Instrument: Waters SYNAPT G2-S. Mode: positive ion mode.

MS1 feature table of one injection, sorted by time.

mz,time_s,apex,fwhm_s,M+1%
435.251,779,9.4e2,4,-
489.268,780,7.5e2,2,-
479.270,783,7.3e2,4,-
254.666,786,7.8e2,8,-
434.258,786,8.1e2,6,-
475.247,787,1.2e3,16,-
479.259,789,9.9e2,1,-
325.196,790,1.1e3,11,-
397.282,790,1.2e3,13,-
294.670,791,8.1e2,4,-
489.268,791,7.6e2,4,19
419.222,791,7.7e2,4,-
503.291,793,7.1e2,3,-
317.701,793,7.7e2,1,-
534.286,793,8.4e2,4,25
254.666,793,8.2e2,3,38
489.261,794,7.6e2,2,-
423.253,794,2.1e3,14,-
435.248,795,1.4e3,3,-
489.265,796,9.1e2,5,-
435.238,796,1.2e3,6,-
325.196,798,1.0e3,5,-
476.248,799,7.4e2,8,-
260.666,799,7.3e2,5,-
310.191,800,7.1e2,8,-
271.203,802,8.7e2,7,-
254.667,803,7.1e2,7,-
476.252,805,7.4e2,2,-
435.254,806,1.2e3,2,-
260.165,807,1.7e3,21,-
435.238,807,1.5e3,2,-
419.222,807,7.6e2,8,-
499.298,807,7.1e2,2,-
388.180,808,9.9e2,14,-
430.240,809,1.1e3,4,-
389.211,812,9.8e2,15,-
260.667,812,7.6e2,5,-
465.250,813,9.3e2,12,-
254.666,813,9.2e2,11,-
476.308,814,2.0e3,7,-
